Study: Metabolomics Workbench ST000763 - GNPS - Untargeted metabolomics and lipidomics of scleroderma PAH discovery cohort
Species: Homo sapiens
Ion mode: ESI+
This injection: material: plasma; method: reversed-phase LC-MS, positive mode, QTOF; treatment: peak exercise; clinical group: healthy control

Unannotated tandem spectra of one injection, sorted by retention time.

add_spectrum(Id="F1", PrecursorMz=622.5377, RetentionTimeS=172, peaks={86.0981: 1, 100.1123: 13, 184.0721: 20, 207.1762: 1, 225.1860: 1, 279.2326: 3, 435.1686: 1, 459.2110: 1, 505.4265: 2, 523.3189: 2, 523.4252: 2, 523.4470: 1, 559.4679: 9, 562.2460: 1, 562.3868: 2, 562.4128: 1, 566.2675: 1, 577.4766: 3, 577.5146: 1, 581.3223: 1, 605.4429: 1, 622.5366: 100})

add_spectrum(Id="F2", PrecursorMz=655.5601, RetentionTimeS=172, peaks={59.0628: 6, 526.1838: 6, 581.2448: 4, 582.2445: 27, 638.3055: 100, 655.5568: 62})

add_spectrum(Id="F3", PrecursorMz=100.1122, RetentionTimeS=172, peaks={53.0418: 4, 55.0582: 100, 83.0882: 76, 100.1147: 63})

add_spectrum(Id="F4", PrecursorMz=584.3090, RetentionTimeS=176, peaks={100.1126: 10, 107.0480: 3, 119.0904: 3, 133.0657: 6, 157.0977: 3, 159.0804: 20, 171.1149: 7, 175.0117: 4, 201.1258: 6, 219.1662: 3, 220.1780: 4, 231.0757: 7, 351.1978: 17, 371.2309: 5, 373.1076: 3, 385.2019: 3, 483.1886: 9, 539.2559: 83, 549.4531: 13, 567.4615: 13, 584.3126: 100})

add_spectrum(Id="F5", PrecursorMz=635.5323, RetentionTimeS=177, peaks={59.0633: 14, 100.1146: 2, 101.1165: 1, 337.2037: 6, 353.2021: 3, 355.2152: 38, 419.1835: 1, 536.2762: 2, 553.2553: 8, 575.3655: 2, 617.4659: 3, 618.4167: 3, 635.5314: 100})

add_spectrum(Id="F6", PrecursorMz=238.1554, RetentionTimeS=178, peaks={84.0842: 29, 109.0377: 7, 112.0493: 2, 113.0338: 7, 137.0409: 10, 151.0899: 6, 154.0623: 19, 155.0792: 4, 196.1052: 40, 196.1357: 5, 196.1470: 32, 196.9087: 4, 196.9242: 7, 221.1509: 4, 238.1522: 100})

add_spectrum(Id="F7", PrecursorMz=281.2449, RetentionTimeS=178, peaks={84.0810: 79, 98.9754: 78, 99.9838: 28, 100.9758: 15, 114.0294: 22, 127.0901: 59, 156.0835: 19, 160.9961: 100, 161.0419: 19, 197.1153: 14, 197.1425: 11, 198.0910: 36, 198.1230: 54, 221.0953: 23, 221.1935: 15, 222.1244: 95, 235.2538: 31, 239.1491: 31, 239.1633: 63, 263.2408: 16, 264.1507: 62, 264.1805: 33})

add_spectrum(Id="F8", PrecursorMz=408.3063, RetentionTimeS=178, peaks={81.0241: 24, 89.0614: 8, 100.1115: 10, 113.1358: 7, 149.0229: 57, 150.0870: 14, 151.0971: 8, 178.1241: 11, 192.1364: 13, 195.1193: 17, 206.1559: 19, 221.1755: 65, 250.1763: 74, 266.1708: 26, 279.1576: 13, 325.2191: 10, 366.1818: 11, 373.2982: 8, 391.2839: 21, 406.2795: 34, 406.3009: 11, 408.3076: 100})

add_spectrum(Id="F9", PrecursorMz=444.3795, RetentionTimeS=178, peaks={59.0633: 41, 88.1116: 1, 100.1132: 4, 175.9173: 1, 217.9654: 1, 233.1855: 1, 297.2465: 2, 399.2444: 13, 408.3986: 1, 426.4083: 1, 427.3006: 5, 444.3787: 100})

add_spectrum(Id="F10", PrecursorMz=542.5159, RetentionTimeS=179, peaks={83.0866: 4, 88.1122: 7, 100.1136: 85, 139.0682: 7, 250.1757: 12, 253.0324: 6, 453.4184: 13, 461.4336: 30, 471.4138: 6, 489.4258: 35, 489.4498: 22, 507.3293: 56, 507.4453: 100, 525.3362: 5, 525.4423: 40})

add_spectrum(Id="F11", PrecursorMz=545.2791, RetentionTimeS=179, peaks={165.0321: 4, 183.0423: 15, 229.0024: 44, 379.1037: 10, 433.7816: 3, 435.1688: 100, 545.2797: 35})

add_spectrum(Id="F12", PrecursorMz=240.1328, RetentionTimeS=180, peaks={73.0287: 2, 84.0838: 7, 85.0413: 24, 85.0796: 2, 127.0863: 51, 139.1255: 5, 149.0228: 3, 156.1160: 3, 157.9696: 6, 164.0776: 4, 195.1270: 6, 198.1196: 2, 223.1117: 7, 240.1345: 100})

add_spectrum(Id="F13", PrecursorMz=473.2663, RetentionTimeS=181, peaks={59.0624: 10, 88.0773: 44, 88.1143: 39, 100.1141: 6, 145.0973: 2, 244.1864: 10, 306.1855: 3, 473.2685: 100})

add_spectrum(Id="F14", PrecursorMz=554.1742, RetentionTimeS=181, peaks={73.0516: 4, 100.1090: 5, 207.0376: 8, 223.0572: 10, 223.0667: 11, 267.0020: 20, 281.0511: 22, 339.0343: 10, 355.0716: 73, 371.1016: 100, 420.1823: 5, 519.1279: 4, 537.1453: 4, 554.1705: 25})

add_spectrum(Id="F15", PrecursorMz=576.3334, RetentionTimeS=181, peaks={119.0846: 31, 133.0632: 5, 263.1275: 8, 307.1160: 4, 397.2024: 14, 411.1844: 4, 531.2697: 100, 576.3315: 43})

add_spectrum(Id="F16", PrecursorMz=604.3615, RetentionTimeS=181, peaks={74.0985: 21, 88.1120: 5, 100.1167: 6, 436.1709: 8, 505.2335: 7, 531.2474: 13, 531.2706: 10, 544.2177: 7, 587.3262: 100})

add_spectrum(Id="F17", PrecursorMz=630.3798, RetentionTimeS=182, peaks={100.1134: 24, 119.0860: 14, 133.0646: 3, 263.1260: 5, 307.1180: 3, 397.2008: 9, 411.1776: 3, 531.2721: 64, 630.3759: 100})

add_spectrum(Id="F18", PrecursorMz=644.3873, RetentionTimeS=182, peaks={100.1148: 3, 119.0833: 4, 183.0398: 7, 229.0030: 17, 379.1126: 5, 435.1667: 88, 459.2748: 9, 545.2805: 47, 644.3837: 100})

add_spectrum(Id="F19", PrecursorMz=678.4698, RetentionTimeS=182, peaks={100.1112: 3, 100.1180: 1, 101.1179: 1, 125.0014: 1, 184.0726: 19, 618.1767: 1, 618.4337: 3, 678.4642: 100})

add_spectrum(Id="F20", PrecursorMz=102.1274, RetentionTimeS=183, peaks={58.0685: 8, 60.0483: 65, 60.0843: 18, 72.0844: 2, 74.0993: 5, 102.1295: 100})

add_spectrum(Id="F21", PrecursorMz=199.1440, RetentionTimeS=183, peaks={57.9362: 11, 98.9784: 80, 100.0747: 24, 115.0524: 16, 116.9532: 24, 129.1022: 17, 157.1004: 24, 157.9756: 58, 157.9862: 12, 158.0143: 55, 180.9744: 7, 180.9896: 7, 199.1470: 100})

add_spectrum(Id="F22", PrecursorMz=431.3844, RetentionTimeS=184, peaks={100.1135: 26, 101.1194: 7, 109.0990: 3, 135.1204: 4, 167.0731: 13, 173.1415: 13, 191.1375: 18, 267.2129: 11, 301.2275: 6, 348.1787: 18, 413.3427: 66, 431.3898: 100})

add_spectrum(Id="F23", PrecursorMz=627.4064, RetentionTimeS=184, peaks={59.0623: 3, 97.0770: 5, 167.0689: 8, 168.0722: 4, 219.1736: 100, 433.3588: 8, 433.3934: 4, 434.3679: 35, 505.1692: 5, 567.1733: 3, 567.3669: 3, 567.3885: 3, 580.4534: 3, 583.2604: 4, 609.4155: 5, 610.3991: 62})

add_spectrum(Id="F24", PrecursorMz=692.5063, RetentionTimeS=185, peaks={100.1128: 7, 184.0712: 12, 363.1717: 27, 419.2359: 26, 475.2999: 20, 593.3600: 100})

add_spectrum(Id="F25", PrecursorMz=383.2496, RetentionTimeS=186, peaks={323.2253: 100, 383.2528: 30})

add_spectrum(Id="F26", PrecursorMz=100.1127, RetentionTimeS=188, peaks={53.0412: 4, 55.0579: 100, 83.0880: 69, 100.1147: 57})

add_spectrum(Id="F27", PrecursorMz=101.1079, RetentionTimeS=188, peaks={55.0580: 55, 56.0597: 84, 59.0623: 40, 83.0844: 8, 84.0901: 100})

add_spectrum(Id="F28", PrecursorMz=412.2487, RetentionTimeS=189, peaks={83.0868: 11, 100.1128: 78, 351.3072: 33, 352.3115: 100, 412.2472: 80})

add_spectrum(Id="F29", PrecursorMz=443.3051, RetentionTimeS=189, peaks={309.2097: 32, 323.2261: 100, 383.2459: 20})

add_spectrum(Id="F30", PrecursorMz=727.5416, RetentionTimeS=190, peaks={309.2097: 13, 323.2244: 10, 383.2494: 8, 443.2673: 18, 607.4919: 12, 667.5161: 100, 727.5375: 9})

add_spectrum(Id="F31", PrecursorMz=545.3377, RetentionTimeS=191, peaks={59.0616: 11, 88.1108: 2, 119.0855: 10, 133.0619: 6, 133.0977: 5, 183.0413: 6, 184.0777: 6, 229.0103: 10, 273.1805: 19, 295.2194: 4, 321.2473: 3, 411.1831: 7, 435.1630: 2, 485.2124: 34, 486.2687: 2, 527.4786: 5, 545.3403: 100})

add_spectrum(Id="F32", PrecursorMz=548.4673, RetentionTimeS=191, peaks={119.0859: 26, 133.0660: 12, 133.0993: 3, 159.1146: 4, 235.1422: 5, 251.1982: 15, 263.1312: 10, 279.2343: 9, 307.1216: 3, 324.2274: 4, 397.2025: 16, 411.1701: 4, 488.2374: 4, 531.2712: 100, 531.4473: 34})

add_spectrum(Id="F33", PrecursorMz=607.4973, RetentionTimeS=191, peaks={165.0897: 5, 323.2266: 100, 431.3907: 11, 547.2483: 5, 607.4995: 90})

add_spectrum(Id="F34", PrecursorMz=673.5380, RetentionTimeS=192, peaks={329.2420: 100, 367.2838: 18, 389.2627: 9, 574.4053: 10, 613.5026: 17, 673.5350: 71})

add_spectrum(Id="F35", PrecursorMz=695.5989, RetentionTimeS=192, peaks={350.3055: 5, 351.3070: 100, 580.5378: 10, 695.6002: 34})

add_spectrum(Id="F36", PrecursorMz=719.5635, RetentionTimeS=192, peaks={184.0754: 23, 185.0758: 4, 329.2393: 19, 413.2594: 37, 659.2713: 5, 659.2812: 11, 675.4830: 39, 677.3111: 11, 719.5568: 100})

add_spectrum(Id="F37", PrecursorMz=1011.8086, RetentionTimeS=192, peaks={309.2099: 4, 401.2650: 2, 653.5080: 4, 667.5159: 69, 727.5441: 10, 951.6339: 3, 951.7680: 3, 1011.8042: 100})

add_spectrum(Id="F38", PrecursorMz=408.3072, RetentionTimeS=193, peaks={81.0213: 7, 100.1150: 5, 149.0233: 100, 150.0875: 6, 167.0330: 14, 178.1186: 6, 192.1344: 4, 206.1507: 5, 220.1635: 6, 221.1754: 46, 248.1603: 5, 250.1783: 48, 261.1524: 5, 266.1724: 15, 279.1598: 8, 294.1724: 5, 307.2484: 7, 325.1485: 5, 362.3036: 16, 391.2844: 53, 391.3373: 6, 408.3109: 50})

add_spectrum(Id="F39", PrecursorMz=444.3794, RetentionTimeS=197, peaks={59.0632: 36, 100.1140: 4, 199.0753: 1, 309.2101: 2, 310.2103: 3, 323.2220: 2, 324.2283: 7, 327.2062: 1, 363.3604: 1, 399.2509: 6, 427.3049: 2, 444.3793: 100})

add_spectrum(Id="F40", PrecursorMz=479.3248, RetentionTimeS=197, peaks={59.0627: 27, 88.0770: 11, 88.1125: 27, 89.0825: 3, 89.1160: 6, 100.1099: 3, 380.1990: 1, 391.2896: 1, 392.2828: 2, 419.2413: 1, 421.2623: 2, 451.1978: 2, 461.1845: 3, 461.2071: 1, 462.1009: 1, 479.3248: 100})

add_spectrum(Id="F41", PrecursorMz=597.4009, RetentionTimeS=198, peaks={219.1740: 100, 319.2268: 3, 562.4884: 10, 580.3707: 6, 597.4026: 57})

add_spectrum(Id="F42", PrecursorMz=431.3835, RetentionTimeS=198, peaks={88.1156: 28, 100.1116: 20, 101.1141: 7, 102.1300: 7, 131.0879: 8, 147.1207: 21, 161.0300: 6, 163.1467: 6, 173.1216: 29, 175.1479: 12, 211.1700: 20, 226.1779: 3, 227.1608: 15, 243.0210: 14, 244.1885: 7, 371.0445: 17, 413.3326: 30, 413.3459: 14, 431.3857: 100})

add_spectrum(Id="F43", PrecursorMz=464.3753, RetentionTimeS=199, peaks={59.0615: 4, 74.0974: 78, 100.1138: 12, 149.0216: 5, 207.0324: 13, 223.0606: 19, 223.0688: 6, 264.1480: 6, 299.9641: 4, 341.0062: 7, 343.0183: 11, 381.1716: 10, 381.2077: 3, 429.0681: 3, 429.0836: 22, 431.0837: 7, 446.3841: 6, 447.1135: 32, 447.3038: 3, 447.3412: 13, 447.3800: 9, 464.3697: 100})

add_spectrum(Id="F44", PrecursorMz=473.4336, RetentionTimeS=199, peaks={59.0621: 30, 88.0773: 33, 88.1120: 27, 100.1104: 7, 101.1156: 6, 353.2350: 20, 390.2080: 4, 413.2225: 14, 413.2606: 100, 414.2805: 16, 420.3923: 3, 428.3159: 8, 438.3935: 10, 455.3877: 8, 473.4358: 31})

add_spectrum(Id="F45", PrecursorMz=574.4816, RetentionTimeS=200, peaks={100.1100: 4, 121.1030: 2, 277.2154: 22, 279.2300: 19, 373.3050: 3, 447.3292: 4, 473.3559: 4, 515.3120: 14, 521.4280: 5, 539.4433: 15, 557.4515: 77, 574.4753: 100})

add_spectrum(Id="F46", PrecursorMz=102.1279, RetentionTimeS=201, peaks={57.0705: 2, 58.0676: 9, 60.0478: 62, 60.0851: 16, 72.0830: 2, 74.0991: 5, 102.1297: 100})

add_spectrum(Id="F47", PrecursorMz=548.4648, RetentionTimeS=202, peaks={100.1116: 3, 119.0856: 26, 133.0621: 6, 235.1505: 4, 251.2009: 16, 263.1266: 7, 279.2311: 13, 307.1186: 5, 383.3082: 3, 397.2012: 11, 411.1854: 5, 419.3198: 10, 488.2320: 3, 513.4174: 8, 531.2744: 100, 531.4437: 38, 548.4654: 38})

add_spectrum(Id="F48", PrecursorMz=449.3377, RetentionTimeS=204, peaks={59.0628: 53, 449.3372: 100})

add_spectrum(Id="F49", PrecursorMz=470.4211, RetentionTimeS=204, peaks={83.0852: 6, 100.1135: 81, 305.2493: 3, 327.0809: 4, 333.1778: 3, 350.2422: 6, 369.1259: 4, 399.3593: 7, 407.3821: 11, 410.1987: 5, 417.3714: 30, 435.3819: 31, 435.4096: 5, 435.4245: 5, 453.2083: 15, 453.3272: 7, 453.3868: 10, 470.4164: 100})

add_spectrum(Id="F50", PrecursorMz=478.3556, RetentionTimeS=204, peaks={88.0772: 39, 88.1135: 100, 297.1307: 4, 460.1911: 4, 478.3536: 60})

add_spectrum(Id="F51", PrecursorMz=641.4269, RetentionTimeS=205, peaks={219.1739: 100, 361.2200: 3, 583.4318: 6, 624.3973: 5})

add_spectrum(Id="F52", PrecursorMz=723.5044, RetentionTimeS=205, peaks={100.1128: 15, 603.1973: 3, 608.5039: 3, 663.3893: 1, 663.4876: 3, 721.2089: 1, 723.5089: 100})

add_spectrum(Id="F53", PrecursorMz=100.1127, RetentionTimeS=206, peaks={53.0424: 4, 55.0578: 100, 83.0877: 77, 100.1137: 58})

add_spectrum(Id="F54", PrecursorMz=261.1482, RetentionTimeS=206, peaks={98.9761: 100, 99.9796: 29, 140.0029: 41, 141.0058: 47, 158.9953: 33, 159.0330: 39, 159.9996: 15, 160.0326: 25, 201.0522: 6, 201.0694: 22, 219.1210: 10, 220.0507: 13})

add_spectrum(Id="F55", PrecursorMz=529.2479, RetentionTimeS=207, peaks={95.0871: 11, 113.0977: 85, 139.1230: 13, 361.1019: 56, 417.1580: 100})

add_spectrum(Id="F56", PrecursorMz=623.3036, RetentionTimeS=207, peaks={59.0631: 7, 100.1169: 2, 563.2070: 12, 585.4347: 3, 623.2996: 100})

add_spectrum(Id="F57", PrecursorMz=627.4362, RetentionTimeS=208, peaks={59.0614: 4, 59.0671: 4, 97.0716: 11, 567.3697: 31, 591.3754: 27, 627.4362: 100})

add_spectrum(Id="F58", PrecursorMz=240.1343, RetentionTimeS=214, peaks={85.0416: 34, 114.0716: 5, 127.0608: 4, 127.0872: 76, 149.0175: 8, 156.0377: 4, 180.9677: 6, 181.1025: 8, 195.1254: 5, 198.1264: 5, 198.1630: 8, 223.1012: 15, 240.1328: 100})

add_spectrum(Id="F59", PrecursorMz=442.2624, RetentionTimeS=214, peaks={88.0764: 8, 88.1162: 8, 100.1140: 26, 116.1522: 9, 327.2879: 4, 425.3581: 4, 442.2606: 100})

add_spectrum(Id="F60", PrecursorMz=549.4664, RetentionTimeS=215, peaks={100.1117: 4, 119.0842: 9, 204.9795: 5, 251.2014: 25, 252.2123: 9, 264.1232: 5, 279.2361: 10, 280.2344: 15, 317.1038: 25, 335.1130: 5, 377.1349: 6, 450.2345: 5, 462.3526: 7, 489.2487: 100, 489.3528: 5, 514.4491: 4, 531.4382: 14, 532.2734: 37, 532.4400: 59, 532.4694: 7, 540.9031: 4, 549.4620: 82})
